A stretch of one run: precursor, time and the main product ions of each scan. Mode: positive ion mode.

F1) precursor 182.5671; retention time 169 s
strong (>30%): 135.0444 136.0504 148.0536 155.0597 161.0254 161.0483 163.0650 175.0649
medium (5-30%): 128.0480 132.0235 133.0305 134.0572 164.0689 174.0326 174.0576

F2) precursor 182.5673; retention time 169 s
strong (>30%): 136.0532 148.0553 155.0581 161.0241 163.0667
medium (5-30%): 134.0567 135.0451 160.0535 173.0507 175.0664

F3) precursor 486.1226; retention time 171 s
strong (>30%): 114.0359 160.0410 349.0851
medium (5-30%): 107.0478 134.0578 142.0287 161.0449 162.0422 187.0504 189.0661 217.0593 243.0397 255.0426 275.0665 303.0800 309.0572 331.0716 332.0562 350.0856 351.0796
weak (<5%): 115.0218 115.0373

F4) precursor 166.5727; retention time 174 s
strong (>30%): 128.0467 135.0456 136.0536 148.0536 155.0590 161.0263 163.0652
medium (5-30%): 107.0266 109.0442 114.0327 116.0467 132.0238 133.0300 134.0388 134.0571 137.0554 146.0366 149.0557 150.0322 154.0651 156.0633 160.0441

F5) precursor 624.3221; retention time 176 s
strong (>30%): 622.0290
medium (5-30%): 540.0059

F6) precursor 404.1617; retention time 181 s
strong (>30%): 386.1496 404.1620
medium (5-30%): 286.1010 287.1001 387.1537
weak (<5%): 188.0667 217.0392

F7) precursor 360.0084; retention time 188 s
strong (>30%): 201.1214 217.0402 257.0701 346.1198
medium (5-30%): 114.0337 141.1025 156.1032 189.0816 202.1238 275.0830

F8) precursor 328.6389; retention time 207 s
strong (>30%): 231.0542 314.1295
medium (5-30%): 204.0656 245.1051 286.1313

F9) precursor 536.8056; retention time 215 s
strong (>30%): 226.1541 229.1532
medium (5-30%): 70.0646 120.0792 129.1009 157.0963 185.0900 227.1561 230.1574 268.1329 286.1373 287.0539 313.1863 325.2226 337.1493 394.2425 412.2536 444.3007 472.2945 493.2844 493.7919 513.3051

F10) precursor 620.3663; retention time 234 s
strong (>30%): 477.9888 540.0058 558.0161
medium (5-30%): 289.9439 331.9535 351.9604 393.9698 413.9762 415.9715 455.9872 475.9919 541.0074
weak (<5%): 261.1576 287.9461 291.9386 457.9807 478.9858 559.0242

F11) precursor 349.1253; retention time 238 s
strong (>30%): 160.0409 231.0545 314.1284 332.1396
medium (5-30%): 107.0477 114.0355 162.0504 243.0427 255.0411 271.0757 272.0815 273.0883 285.0672 315.1336 333.1436
weak (<5%): 161.0432 187.0527 197.0365 331.0736

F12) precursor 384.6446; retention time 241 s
strong (>30%): 122.0581 160.0417 314.1285 332.1394
medium (5-30%): 107.0469 114.0359 193.0955 217.0600 231.0573 275.0660 315.1318 333.1414 349.0826 369.1287
weak (<5%): 189.0631 234.0187 371.1502

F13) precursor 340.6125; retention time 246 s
strong (>30%): 160.0405 231.0548 314.1291 332.1401
medium (5-30%): 107.0471 114.0358 162.0539 197.0375 209.0376 232.0589 243.0457 271.0734 272.0814 315.1323 333.1445
weak (<5%): 87.0257 142.0298 228.0529 255.0423 331.0706

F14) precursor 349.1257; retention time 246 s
strong (>30%): 114.0355 160.0412 231.0550 314.1291 332.1400
medium (5-30%): 107.0477 162.0529 243.0467 255.0427 271.0748 272.0800 315.1324 333.1429
weak (<5%): 134.0579 232.0578 331.0744

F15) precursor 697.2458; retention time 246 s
strong (>30%): 271.1068 332.1400 503.1727 521.1835 584.2297 602.2422 619.2667 680.2198 697.2452
medium (5-30%): 160.0409 314.1286 333.1421 387.1458 487.1816 504.1741 522.1857 585.2335 603.2443 618.2193 620.2701 634.2128 681.2220

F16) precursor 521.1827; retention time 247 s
strong (>30%): 369.1355 387.1468 503.1728
medium (5-30%): 160.0333 220.1114 314.1274 332.1364 346.1418 370.1337 388.1513 475.1773 504.1725 521.1818

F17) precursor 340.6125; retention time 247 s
strong (>30%): 160.0411 231.0557 314.1289 332.1388
medium (5-30%): 107.0473 114.0354 134.0586 232.0554 243.0477 271.0741 272.0798 315.1324 333.1435
weak (<5%): 133.0245 162.0536

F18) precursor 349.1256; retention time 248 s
strong (>30%): 114.0355 160.0411 231.0556 314.1291 332.1400
medium (5-30%): 107.0477 162.0528 243.0453 255.0429 271.0740 272.0820 315.1328 333.1432
weak (<5%): 134.0596 232.0584 252.0896

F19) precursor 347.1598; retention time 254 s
strong (>30%): 114.0362 160.0418 231.0555 314.1284 332.1405
medium (5-30%): 107.0476 134.0583 136.0749 138.0511 148.0720 162.0516 162.0901 174.0915 191.0796 215.1168 231.1165 243.0451 255.0401 271.0746 272.0781 315.1320 333.1421

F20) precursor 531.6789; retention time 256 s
strong (>30%): 160.0410 314.1279 332.1410
medium (5-30%): 114.0359 122.0575 134.0560 162.0533 217.0588 243.0414 255.0415 271.1083 275.0642 315.1329 333.1443 349.0850 350.0842 387.1434 470.2184 503.1714 521.1877 522.1808
weak (<5%): 504.1792

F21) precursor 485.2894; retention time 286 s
strong (>30%): 337.2526 412.2834 413.2829
medium (5-30%): 158.0791 159.1147 199.1467 209.1301 211.1448 213.1612 225.1618 227.1412 227.1755 309.2588 319.2410 320.2438 338.2559 414.2729 430.2920 431.2997 468.2404 470.2872
weak (<5%): 145.0998

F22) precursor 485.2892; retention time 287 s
strong (>30%): 337.2500 412.2843 413.2829
medium (5-30%): 126.0226 158.0789 159.1168 199.1465 201.1585 209.1300 211.1487 227.1433 227.1791 295.2028 319.2409 320.2464 338.2570 339.2633 414.2684 430.2961 464.2843 470.2911 471.2907

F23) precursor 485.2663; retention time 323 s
strong (>30%): 162.1105
medium (5-30%): 102.0891 103.0381 163.1144 324.1577 342.1721 426.1949 470.2556
weak (<5%): 485.2672

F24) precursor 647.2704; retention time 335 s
strong (>30%): 299.1375 647.2704
medium (5-30%): 190.0855 205.0980 255.1120 283.1096 300.1407 301.1187 327.1323 329.1481 441.1629 443.1801 470.2877
weak (<5%): 326.1253 331.1257 411.1587 442.1745 515.2308

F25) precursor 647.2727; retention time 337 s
strong (>30%): 299.1373 647.2722
medium (5-30%): 190.0853 205.0957 255.1089 284.1383 286.1272 287.1367 299.1042 300.1437 301.1161 301.1410 326.1267 327.1343 383.1564 441.1635 443.1786 470.2857
weak (<5%): 187.0851 397.1809 442.1660 515.2241

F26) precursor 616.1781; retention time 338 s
strong (>30%): 557.1620 616.1763
medium (5-30%): 540.0092 558.1641 614.1808
weak (<5%): 289.9370 383.3269 393.9711 455.9858 475.9949 477.9871 498.1469 499.1443 555.1682 558.0096 559.1671

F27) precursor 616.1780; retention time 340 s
strong (>30%): 557.1617 616.1760
medium (5-30%): 540.0043 558.1663 614.1795
weak (<5%): 383.3269 393.9711 415.9713 475.9936 477.9960 498.1503 555.1711 558.0057 559.1683

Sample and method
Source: Homo sapiens
Mass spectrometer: impact
Material: feces
Clinical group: Crohn's disease
Treatment: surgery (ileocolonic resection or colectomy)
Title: SEED Grants - IBD Fecal
